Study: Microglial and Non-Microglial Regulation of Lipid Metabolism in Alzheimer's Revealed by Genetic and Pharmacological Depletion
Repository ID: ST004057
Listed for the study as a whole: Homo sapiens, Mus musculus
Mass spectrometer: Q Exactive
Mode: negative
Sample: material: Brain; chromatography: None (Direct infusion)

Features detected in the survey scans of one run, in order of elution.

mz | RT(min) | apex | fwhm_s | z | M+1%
588.953 | 1.38 | 4.6e4 | 2 | - | -
812.513 | 1.38 | 4.1e4 | 3 | - | -
870.925 | 1.38 | 4.1e4 | 3 | - | -
920.609 | 1.38 | 3.8e4 | 2 | - | -
808.583 | 1.38 | 3.0e4 | 4 | - | -
754.549 | 1.38 | 1.8e4 | 5 | - | -
775.484 | 1.38 | 1.8e4 | 6 | - | -
509.213 | 1.38 | 1.7e4 | 2 | - | -
779.477 | 1.38 | 1.6e4 | 4 | - | -
631.541 | 1.38 | 1.5e4 | 6 | - | -
510.377 | 1.38 | 1.4e4 | 3 | - | -
754.494 | 1.38 | 1.4e4 | 6 | - | -
680.571 | 1.38 | 1.4e4 | 7 | - | -
549.317 | 1.38 | 1.3e4 | 6 | - | -
538.268 | 1.39 | 1.3e4 | 5 | - | -
819.571 | 1.39 | 1.1e4 | 6 | - | -
845.542 | 1.40 | 8.0e3 | 2 | - | -
986.912 | 1.44 | 7.7e4 | 2 | - | -
748.522 | 1.44 | 6.3e4 | 3 | - | -
792.564 | 1.44 | 1.3e4 | 3 | - | -
509.213 | 1.44 | 1.2e4 | 3 | - | -
942.804 | 1.44 | 1.1e4 | 7 | - | -
599.423 | 1.44 | 1.1e4 | 3 | - | -
537.207 | 1.44 | 9.0e3 | 3 | - | -
507.160 | 1.44 | 8.9e3 | 2 | - | -
854.930 | 1.45 | 7.7e4 | 2 | - | -
886.840 | 1.45 | 5.4e4 | 3 | - | -
920.842 | 1.45 | 3.6e4 | 2 | - | -
804.934 | 1.45 | 3.4e4 | 3 | - | -
870.924 | 1.45 | 3.2e4 | 2 | - | -
720.936 | 1.45 | 2.8e4 | 3 | - | -
856.534 | 1.45 | 1.2e4 | 4 | - | -
559.406 | 1.45 | 1.1e4 | 9 | - | -
534.237 | 1.45 | 1.1e4 | 2 | - | -
525.244 | 1.45 | 9.6e3 | 4 | - | -
681.500 | 1.45 | 9.2e3 | 5 | - | -
911.463 | 1.45 | 9.1e3 | 8 | - | -
576.283 | 1.45 | 7.8e3 | 3 | - | -
631.504 | 1.49 | 8.2e4 | 2 | 1 | 51
821.542 | 1.49 | 8.0e4 | 3 | 1 | 48
886.603 | 1.49 | 7.6e4 | 2 | 1 | 50
704.941 | 1.49 | 7.6e4 | 3 | - | -
763.549 | 1.49 | 7.5e4 | 2 | 1 | 65
758.485 | 1.49 | 7.5e4 | 3 | 1 | 44
530.299 | 1.49 | 7.4e4 | 3 | - | -
756.588 | 1.49 | 7.4e4 | 3 | 1 | 48
804.934 | 1.49 | 6.9e4 | 3 | - | -
880.532 | 1.49 | 6.8e4 | 2 | 1 | 70
825.928 | 1.49 | 6.8e4 | 3 | 1 | 48
788.940 | 1.49 | 6.8e4 | 3 | - | -
620.942 | 1.49 | 6.7e4 | 3 | - | -
770.932 | 1.49 | 6.6e4 | 3 | - | -
597.426 | 1.49 | 6.6e4 | 3 | - | -
588.953 | 1.49 | 6.5e4 | 3 | - | -
800.496 | 1.49 | 6.4e4 | 2 | - | -
509.373 | 1.49 | 6.2e4 | 3 | - | -
659.943 | 1.49 | 6.2e4 | 3 | - | -
876.619 | 1.49 | 6.1e4 | 3 | - | -
604.948 | 1.49 | 6.1e4 | 3 | - | -
832.639 | 1.49 | 6.1e4 | 2 | 1 | 53
688.946 | 1.49 | 6.1e4 | 2 | - | -
863.561 | 1.49 | 6.1e4 | 2 | 1 | 58
952.929 | 1.49 | 6.0e4 | 3 | - | -
683.591 | 1.49 | 5.9e4 | 2 | - | -
823.523 | 1.49 | 5.9e4 | 3 | - | -
904.927 | 1.49 | 5.8e4 | 2 | - | -
679.503 | 1.49 | 5.8e4 | 2 | 1 | 54
792.932 | 1.49 | 5.6e4 | 2 | - | -
830.543 | 1.49 | 5.6e4 | 3 | 1 | 54
909.545 | 1.49 | 5.5e4 | 3 | 1 | 45
775.931 | 1.49 | 5.5e4 | 3 | - | -
842.623 | 1.49 | 5.3e4 | 2 | 1 | 50
992.918 | 1.49 | 5.3e4 | 4 | - | -
849.656 | 1.49 | 5.3e4 | 3 | - | -
780.470 | 1.49 | 5.2e4 | 3 | - | -
920.608 | 1.49 | 5.1e4 | 3 | 1 | 51
865.498 | 1.49 | 5.1e4 | 2 | - | -
814.549 | 1.49 | 5.0e4 | 2 | - | -
892.577 | 1.49 | 5.0e4 | 3 | 1 | 56
902.598 | 1.49 | 4.9e4 | 3 | 1 | 71
504.954 | 1.49 | 4.9e4 | 2 | - | -
975.917 | 1.49 | 4.9e4 | 2 | - | -
806.566 | 1.49 | 4.9e4 | 3 | 1 | 59
820.462 | 1.49 | 4.8e4 | 3 | - | -
737.485 | 1.49 | 4.7e4 | 3 | - | -
943.504 | 1.49 | 4.7e4 | 2 | - | -
858.618 | 1.49 | 4.5e4 | 2 | - | -
581.431 | 1.49 | 4.5e4 | 3 | - | -
821.625 | 1.49 | 4.5e4 | 2 | - | -
815.553 | 1.49 | 4.3e4 | 3 | - | -
528.306 | 1.49 | 4.3e4 | 5 | - | -
709.453 | 1.49 | 4.3e4 | 3 | - | -
538.956 | 1.49 | 4.2e4 | 2 | - | -
848.590 | 1.49 | 4.2e4 | 3 | - | -
627.376 | 1.49 | 4.2e4 | 2 | - | -
918.593 | 1.49 | 4.1e4 | 3 | - | -
881.514 | 1.49 | 4.1e4 | 3 | - | -
876.526 | 1.49 | 4.1e4 | 3 | - | -
804.469 | 1.49 | 4.1e4 | 3 | 1 | 56
786.847 | 1.49 | 4.0e4 | 3 | - | -
619.285 | 1.49 | 3.9e4 | 3 | - | -
823.559 | 1.49 | 3.9e4 | 3 | - | -
888.932 | 1.49 | 3.9e4 | 3 | - | -
912.456 | 1.49 | 3.9e4 | 3 | - | -
668.960 | 1.49 | 3.8e4 | 3 | - | -
850.605 | 1.49 | 3.8e4 | 2 | 1 | 63
686.950 | 1.49 | 3.8e4 | 3 | - | -
876.665 | 1.49 | 3.7e4 | 3 | - | -
846.498 | 1.49 | 3.6e4 | 3 | - | -
586.957 | 1.49 | 3.6e4 | 3 | - | -
825.520 | 1.49 | 3.6e4 | 4 | - | -
782.562 | 1.49 | 3.6e4 | 3 | - | -
556.314 | 1.49 | 3.5e4 | 3 | - | -
892.611 | 1.49 | 3.5e4 | 3 | - | -
934.938 | 1.49 | 3.5e4 | 2 | - | -
884.444 | 1.49 | 3.4e4 | 3 | - | -
603.473 | 1.49 | 3.4e4 | 3 | - | -
820.850 | 1.49 | 3.4e4 | 4 | - | -
670.939 | 1.49 | 3.4e4 | 3 | - | -
874.486 | 1.49 | 3.4e4 | 3 | - | -
902.517 | 1.49 | 3.3e4 | 3 | - | -
876.583 | 1.49 | 3.3e4 | 3 | - | -
793.557 | 1.49 | 3.2e4 | 3 | - | -
916.506 | 1.49 | 3.2e4 | 3 | - | -
524.296 | 1.49 | 3.1e4 | 4 | - | -
631.485 | 1.49 | 3.0e4 | 2 | - | -
632.445 | 1.49 | 3.0e4 | 3 | - | -
836.470 | 1.49 | 2.9e4 | 3 | - | -
734.530 | 1.49 | 2.8e4 | 3 | - | -
910.460 | 1.49 | 2.8e4 | 4 | - | -
832.499 | 1.49 | 2.8e4 | 2 | - | -
838.936 | 1.49 | 2.7e4 | 2 | - | -
872.590 | 1.49 | 2.7e4 | 3 | - | -
946.577 | 1.49 | 2.5e4 | 4 | - | -
842.587 | 1.49 | 2.5e4 | 3 | 3 | 243
872.516 | 1.49 | 2.5e4 | 5 | - | -
833.504 | 1.49 | 2.4e4 | 3 | - | -
721.500 | 1.49 | 2.3e4 | 3 | - | -
830.624 | 1.49 | 2.3e4 | 2 | - | -
872.634 | 1.49 | 2.3e4 | 3 | - | -
801.481 | 1.49 | 2.3e4 | 4 | - | -
590.498 | 1.49 | 2.2e4 | 3 | - | -
858.654 | 1.49 | 2.2e4 | 3 | - | -
807.546 | 1.53 | 5.0e4 | 3 | - | -
781.473 | 1.53 | 9.6e3 | 9 | - | -
826.348 | 1.53 | 6.4e3 | 6 | - | -
954.923 | 1.53 | 8.0e4 | 3 | - | -
820.929 | 1.53 | 7.9e4 | 2 | - | -
754.937 | 1.53 | 6.9e4 | 2 | - | -
907.633 | 1.53 | 6.2e4 | 3 | - | -
524.275 | 1.53 | 5.7e4 | 3 | - | -
720.936 | 1.53 | 3.7e4 | 2 | - | -
829.512 | 1.53 | 3.7e4 | 3 | - | -
776.546 | 1.53 | 3.4e4 | 5 | - | -
814.548 | 1.53 | 3.2e4 | 3 | - | -
783.489 | 1.53 | 3.1e4 | 3 | - | -
688.946 | 1.53 | 2.9e4 | 2 | - | -
795.529 | 1.53 | 2.5e4 | 5 | - | -
598.429 | 1.53 | 2.0e4 | 2 | - | -
763.522 | 1.53 | 1.9e4 | 3 | - | -
685.587 | 1.53 | 1.5e4 | 5 | - | -
898.484 | 1.53 | 1.5e4 | 3 | - | -
530.371 | 1.53 | 1.0e4 | 3 | - | -
659.547 | 1.54 | 9.3e3 | 8 | - | -
592.946 | 1.57 | 8.3e4 | 5 | - | -
870.925 | 1.57 | 8.2e4 | 3 | - | -
736.502 | 1.57 | 8.0e4 | 2 | - | -
804.934 | 1.57 | 7.9e4 | 2 | - | -
920.843 | 1.57 | 7.8e4 | 2 | - | -
754.572 | 1.57 | 7.8e4 | 2 | 1 | 43
763.549 | 1.57 | 7.6e4 | 2 | 1 | 49
970.917 | 1.57 | 7.6e4 | 5 | - | -
588.953 | 1.57 | 7.5e4 | 4 | - | -
657.520 | 1.57 | 7.4e4 | 2 | 1 | 54
821.542 | 1.57 | 7.4e4 | 2 | 1 | 54
866.543 | 1.57 | 7.4e4 | 2 | 1 | 50
756.589 | 1.57 | 7.3e4 | 2 | 1 | 51
886.603 | 1.57 | 7.2e4 | 2 | 1 | 63
530.299 | 1.57 | 7.2e4 | 4 | - | -
544.315 | 1.57 | 7.1e4 | 3 | - | -
784.501 | 1.57 | 7.1e4 | 2 | 1 | 42
886.919 | 1.57 | 7.1e4 | 5 | - | -
882.528 | 1.57 | 7.1e4 | 2 | - | -
863.635 | 1.57 | 7.0e4 | 2 | - | -
704.942 | 1.57 | 6.9e4 | 4 | - | -
509.374 | 1.57 | 6.6e4 | 2 | 1 | 36
758.486 | 1.57 | 6.6e4 | 2 | - | -
688.946 | 1.57 | 6.6e4 | 2 | - | -
904.927 | 1.57 | 6.5e4 | 2 | - | -
793.596 | 1.57 | 6.3e4 | 2 | 1 | 56
880.533 | 1.57 | 6.1e4 | 2 | - | -
832.640 | 1.57 | 6.0e4 | 3 | - | -
604.948 | 1.57 | 6.0e4 | 4 | - | -
764.534 | 1.57 | 5.9e4 | 2 | - | -
808.500 | 1.57 | 5.9e4 | 2 | 1 | 75
679.504 | 1.57 | 5.8e4 | 2 | 1 | 46
958.916 | 1.57 | 5.8e4 | 5 | - | -
863.562 | 1.57 | 5.7e4 | 3 | - | -
709.940 | 1.57 | 5.5e4 | 5 | - | -
806.566 | 1.57 | 5.5e4 | 2 | 1 | 41
